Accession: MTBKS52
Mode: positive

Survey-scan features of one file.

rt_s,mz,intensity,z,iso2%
990,397.321,6.9e1,-,-
990,563.530,4.7e1,-,-
990,570.596,4.1e1,-,-
990,685.619,3.9e1,-,-
990,549.503,3.7e1,-,-
990,714.666,3.4e1,-,-
990,671.620,3.0e1,-,-
990,129.985,2.9e1,-,-
990,730.683,2.8e1,-,-
990,756.703,2.3e1,-,-
990,385.292,2.1e1,-,-
990,470.473,1.9e1,-,-
991,621.609,6.2e1,-,-
991,686.651,4.7e1,-,-
991,496.476,3.7e1,-,-
991,612.646,3.2e1,-,-
991,583.491,1.9e1,-,-
991,658.616,6.6e1,-,-
991,595.596,6.5e1,-,-
991,589.536,5.2e1,-,-
991,498.900,3.5e1,-,-
991,527.526,2.9e1,-,-
991,102.086,2.3e1,-,-
991,103.958,1.9e1,-,-
992,510.493,5.8e1,1,-
992,566.881,4.4e1,-,-
992,494.458,3.6e1,-,-
992,102.128,1.1e1,-,-
992,430.909,7.2e1,-,-
992,581.568,5.7e1,-,-
992,546.492,4.3e1,-,-
992,561.515,4.0e1,-,-
992,763.518,2.1e1,-,-
993,660.638,7.2e1,-,-
993,588.538,7.1e1,-,-
993,593.570,6.5e1,-,-
993,676.664,6.5e1,1,-
993,619.590,6.2e1,-,-
993,661.485,4.9e1,-,-
993,587.521,3.6e1,-,-
993,506.455,3.1e1,-,-
993,143.068,2.7e1,-,-
993,723.633,1.8e1,-,-
993,808.733,1.3e1,-,-
993,572.507,4.8e1,-,-
993,136.019,1.6e1,-,-
993,870.788,1.6e1,-,-
994,549.516,4.3e1,-,-
994,724.662,2.6e1,1,-
994,626.642,2.6e1,-,-
994,513.513,2.1e1,-,-
994,186.142,1.8e1,-,-
994,469.432,1.2e1,-,-
994,609.601,6.2e1,-,-
994,617.451,3.9e1,-,-
994,542.549,3.7e1,-,-
995,554.555,7.2e1,-,-
995,647.619,6.2e1,-,-
995,577.535,5.8e1,-,-
995,605.575,5.6e1,-,-
995,637.618,5.5e1,-,-
995,690.677,5.5e1,-,-
995,498.502,4.2e1,-,-
995,498.893,3.6e1,-,-
995,687.639,3.1e1,-,-
995,541.550,2.8e1,-,-
995,715.667,2.1e1,-,-
995,605.886,2.1e1,-,-
995,674.645,7.3e1,-,-
995,522.491,6.4e1,1,-
995,673.616,4.0e1,-,-
995,698.645,3.4e1,-,-
995,556.574,3.3e1,-,-
995,627.550,3.1e1,-,-
995,702.860,3.0e1,-,-
995,737.662,1.5e1,-,-
996,561.507,3.8e1,-,-
996,494.463,3.5e1,-,-
996,720.727,3.4e1,-,-
996,558.495,2.9e1,-,-
996,639.653,2.7e1,-,-
996,556.469,1.6e1,-,-
996,630.577,6.9e1,-,-
996,574.527,6.1e1,-,-
996,623.620,5.9e1,-,-
996,560.508,5.0e1,-,-
996,663.647,4.4e1,-,-
996,677.661,3.9e1,-,-
996,544.476,2.6e1,-,-
996,401.930,2.4e1,-,-
996,681.676,2.2e1,-,-
996,112.018,1.3e1,-,-
997,540.545,7.3e1,-,-
997,650.656,7.2e1,-,-
997,597.605,4.7e1,-,-
997,583.580,4.2e1,-,-
997,484.482,2.1e1,-,-
997,713.663,1.9e1,-,-
997,493.446,1.4e1,-,-
997,660.629,7.0e1,-,-
997,614.559,5.2e1,-,-
997,611.606,4.4e1,-,-
997,520.482,4.4e1,-,-
997,698.637,4.1e1,-,-
997,556.579,3.4e1,-,-
997,518.466,2.8e1,-,-
997,712.672,2.8e1,-,-
997,763.496,1.3e1,-,-
998,550.533,6.9e1,-,-
998,534.500,6.0e1,-,-
998,485.376,4.1e1,-,-
998,599.528,3.6e1,-,-
998,529.537,1.5e1,-,-
999,579.550,6.9e1,-,-
999,621.595,6.5e1,-,-
999,591.553,6.5e1,-,-
999,566.884,4.8e1,-,-
999,441.343,4.6e1,-,-
999,575.529,3.7e1,-,-
999,752.764,2.0e1,-,-
999,595.582,6.3e1,-,-
999,551.524,4.7e1,-,-
999,691.656,3.0e1,-,-
999,695.631,2.6e1,-,-
999,776.715,2.0e1,-,-
999,663.465,1.9e1,-,-
1000,565.546,5.7e1,-,-
1000,397.322,5.1e1,-,-
1000,508.468,4.4e1,-,-
1000,399.301,2.7e1,-,-
1000,492.446,1.8e1,-,-
1000,658.622,6.0e1,-,-
1000,362.928,5.3e1,-,-
1000,649.621,5.2e1,-,-
1000,628.575,4.9e1,-,-
1000,589.542,4.5e1,-,-
1000,643.573,4.5e1,-,-
1000,530.829,1.9e1,-,-
1000,170.098,1.5e1,-,-
1001,652.661,6.4e1,-,-
1001,146.979,4.8e1,-,-
1001,561.502,4.5e1,-,-
1001,523.490,3.4e1,-,-
1001,697.635,3.1e1,-,-
1001,532.474,3.0e1,-,-
1001,143.066,2.7e1,-,-
1001,514.526,2.2e1,-,-
1001,553.540,4.4e1,-,-
1001,634.861,4.3e1,-,-
1001,689.668,3.2e1,-,-
1001,484.482,2.5e1,-,-
1002,610.180,6.4e1,-,-
1002,586.523,4.6e1,-,-
1002,570.592,4.2e1,-,-
1002,541.537,2.7e1,-,-
1002,557.449,1.8e1,-,-
1002,661.465,1.4e1,-,-
1002,422.331,3.0e1,-,-
1002,167.033,2.6e1,-,-
1002,624.198,2.6e1,-,-
1002,802.778,2.4e1,-,-
1002,511.501,2.3e1,-,-
1002,773.800,1.5e1,-,-
1003,581.569,5.9e1,-,-
1003,567.560,5.4e1,-,-
1003,371.312,3.9e1,-,-
1003,716.684,3.4e1,-,-
1003,533.466,3.3e1,-,-
1003,685.426,2.0e1,-,-
1003,468.445,1.8e1,-,-
1003,102.090,1.8e1,-,-
1003,515.524,1.1e1,-,-
1003,660.635,6.6e1,-,-
1003,565.535,5.3e1,-,-
1003,651.646,4.3e1,-,-
1003,625.630,4.2e1,-,-
1003,583.586,4.1e1,-,-
1003,634.875,3.8e1,-,-
1003,495.471,2.4e1,-,-
1003,544.460,2.2e1,-,-
1003,504.441,2.1e1,-,-
1003,517.430,1.9e1,-,-
1004,637.640,6.1e1,-,-
1004,692.676,5.8e1,-,-
1004,665.646,5.4e1,-,-
1004,659.606,4.8e1,-,-
1004,549.505,4.6e1,-,-
1004,675.639,4.2e1,-,-
1004,146.976,3.7e1,-,-
1004,480.447,2.7e1,-,-
1004,103.954,2.2e1,-,-
1004,605.570,6.6e1,-,-
1004,672.636,6.4e1,-,-
1004,635.616,5.9e1,-,-
1004,498.495,3.3e1,-,-
1004,698.629,2.9e1,-,-
1004,587.511,2.9e1,-,-
1004,509.478,2.2e1,-,-
1004,499.513,1.6e1,-,-
1005,629.575,4.6e1,-,-
1005,643.602,4.0e1,-,-
1005,525.516,3.9e1,-,-
1005,699.644,3.3e1,-,-
1005,621.608,7.0e1,-,-
1005,674.649,6.0e1,-,-
1005,680.677,5.4e1,-,-
1005,714.665,3.5e1,-,-
1005,383.285,1.9e1,-,-
1006,572.508,4.3e1,-,-
1006,670.614,4.3e1,-,-
1006,725.672,2.8e1,-,-
1006,530.828,1.6e1,-,-
1006,537.900,1.5e1,-,-
1006,265.961,7.1e1,-,-
1006,651.638,5.6e1,-,-
1006,617.564,5.3e1,-,-
1006,575.519,4.1e1,-,-
1006,469.917,3.8e1,-,-
1006,111.015,1.9e1,-,-
1006,483.461,1.8e1,-,-
1006,741.857,1.5e1,-,-
1007,603.547,5.2e1,-,-
1007,703.681,3.7e1,-,-
1007,493.446,1.9e1,-,-
1007,507.449,1.8e1,-,-
1007,909.810,1.4e1,-,-
1007,548.509,6.7e1,-,-
1007,524.509,6.6e1,-,-
1007,615.546,4.1e1,-,-
1007,656.612,3.9e1,-,-
1007,700.653,3.7e1,-,-
1007,738.694,3.1e1,-,-
1007,841.781,1.6e1,-,-
1008,144.981,6.9e1,-,-
1008,619.585,6.2e1,-,-
1008,647.612,6.1e1,-,-
1008,614.547,6.1e1,-,-
1008,579.555,6.0e1,-,-
1008,508.482,4.5e1,-,-
1008,532.471,4.4e1,-,-
1008,520.479,4.2e1,-,-
1008,170.096,1.2e1,-,-
1008,591.546,6.2e1,-,-
1008,587.517,4.1e1,-,-
1008,498.488,4.1e1,-,-
1008,528.521,3.4e1,-,-
1008,523.498,3.2e1,-,-
1008,401.937,2.7e1,-,-
1009,678.670,6.5e1,-,-
1009,526.529,5.6e1,-,-
1009,673.631,4.7e1,-,-
1009,706.711,3.8e1,-,-
1009,677.663,3.7e1,-,-
1009,670.631,3.7e1,-,-
1009,598.607,3.3e1,-,-
1009,487.360,2.6e1,-,-
1009,482.462,2.5e1,-,-
1009,514.534,2.3e1,-,-
1009,484.487,2.2e1,-,-
1009,471.346,2.2e1,-,-
1009,598.500,1.9e1,-,-
1009,454.438,1.5e1,-,-
1009,652.655,7.0e1,-,-
1009,644.611,6.7e1,-,-
1009,631.582,5.9e1,-,-
1009,637.631,5.5e1,-,-
1009,484.473,2.4e1,-,-
1009,541.530,2.2e1,-,-
1009,472.483,2.0e1,-,-
1009,476.421,1.6e1,-,-
1010,607.579,6.1e1,-,-
1010,663.651,5.7e1,-,-
1010,565.544,5.5e1,-,-
1010,537.515,5.4e1,-,-
1010,643.589,4.5e1,-,-
1010,720.714,4.3e1,-,-
1010,338.339,3.0e1,-,-
1010,504.435,2.3e1,-,-
1010,731.684,2.0e1,-,-
1010,421.330,2.0e1,-,-
1010,651.846,1.3e1,-,-
1010,536.513,6.7e1,-,-
1010,522.492,6.3e1,-,-
1010,686.637,5.7e1,-,-
1010,642.594,5.0e1,-,-
1010,586.523,4.0e1,-,-
1010,682.611,3.5e1,-,-
1010,712.660,3.1e1,-,-
1010,357.257,2.1e1,-,-
1010,341.254,1.8e1,-,-
1010,502.428,1.8e1,-,-
1010,790.791,1.5e1,-,-
1010,610.189,1.5e1,-,-
1011,157.081,6.8e1,-,-
1011,617.572,5.7e1,-,-
1011,494.461,3.5e1,-,-
1011,557.469,2.6e1,-,-
1011,714.687,3.4e1,-,-
1011,443.322,3.0e1,-,-
1011,533.469,2.6e1,-,-
1012,607.590,6.8e1,-,-
1012,651.646,5.7e1,-,-
1012,718.692,4.0e1,-,-
1012,705.688,3.1e1,-,-
1012,763.516,1.4e1,-,-
1012,588.545,7.1e1,-,-
1012,546.490,4.5e1,-,-
1012,103.954,1.8e1,-,-
1012,136.020,1.7e1,-,-
1012,107.969,1.3e1,-,-
1013,624.631,7.2e1,-,-
1013,690.677,5.9e1,1,-
1013,574.524,5.9e1,-,-
1013,635.625,5.1e1,-,-
1013,716.684,5.1e1,-,-
1013,506.457,3.2e1,-,-
1013,585.497,3.0e1,-,-
1013,694.716,2.6e1,-,-
1013,685.430,2.5e1,-,-
1013,170.093,1.5e1,-,-
1013,499.390,1.0e1,-,-
1013,534.493,6.6e1,-,-
1013,642.583,5.7e1,-,-
1013,581.578,5.5e1,-,-
1013,551.521,5.4e1,-,-
1013,601.534,4.4e1,-,-
1013,586.531,4.3e1,-,-
1013,523.489,3.9e1,-,-
1013,480.448,2.8e1,-,-
1013,507.470,2.8e1,-,-
1013,711.660,2.5e1,-,-
1013,838.812,2.2e1,-,-
1013,741.697,1.8e1,-,-
1014,686.648,5.7e1,-,-
1014,688.663,5.3e1,-,-
1014,362.926,5.2e1,-,-
1014,508.476,4.8e1,-,-
1014,702.680,4.7e1,-,-
1014,629.564,4.6e1,-,-
1014,627.551,4.0e1,-,-
1014,682.596,3.3e1,-,-
1014,129.987,3.2e1,-,-
1014,542.117,2.7e1,-,-
1014,283.218,1.2e1,-,-
1014,651.863,1.1e1,-,-
1014,658.613,7.3e1,-,-
1014,115.085,6.6e1,-,-
1014,565.539,6.0e1,-,-
1014,692.672,5.9e1,-,-
1014,537.161,5.4e1,-,-
1014,643.588,4.3e1,-,-
1014,525.501,3.7e1,-,-
1014,371.304,3.4e1,-,-
1014,547.485,3.4e1,-,-
1014,478.433,2.1e1,-,-
1015,652.654,7.1e1,-,-
1015,678.662,6.3e1,-,-
1015,591.559,6.0e1,-,-
1015,615.545,4.7e1,-,-
1015,538.163,3.7e1,-,-
1015,587.522,3.7e1,-,-
1015,770.843,3.6e1,-,-
1015,559.486,3.3e1,-,-
1015,550.179,3.1e1,-,-
1015,407.321,1.8e1,-,-
1015,541.108,6.2e1,-,-
1015,718.701,5.2e1,-,-
1015,634.861,3.5e1,-,-
1015,599.507,3.4e1,-,-
1015,713.651,2.8e1,-,-
1015,527.537,2.4e1,-,-
1015,443.321,2.1e1,-,-
1016,406.329,6.0e1,-,-
1016,577.544,5.7e1,-,-
1016,575.524,5.0e1,-,-
1016,600.539,4.8e1,-,-
1016,520.482,4.4e1,-,-
1016,802.762,2.4e1,-,-
1016,656.601,6.1e1,-,-
1016,362.921,5.3e1,-,-
1016,496.479,4.2e1,-,-
1016,741.866,1.8e1,-,-
1017,630.576,7.1e1,-,-
1017,563.526,5.2e1,-,-
1017,589.532,5.0e1,-,-
1017,519.459,2.6e1,-,-
1017,593.564,7.0e1,-,-
1017,617.564,6.2e1,-,-
1017,688.659,6.1e1,-,-
1017,603.557,5.7e1,-,-
1017,613.538,3.2e1,-,-
1017,726.663,2.3e1,-,-
1017,427.292,1.9e1,-,-
1017,476.420,1.5e1,-,-
1018,635.609,7.2e1,-,-
1018,645.598,5.5e1,-,-
1018,728.698,3.4e1,-,-
1018,640.550,3.0e1,-,-
1018,533.455,2.9e1,-,-
1018,663.468,2.4e1,-,-
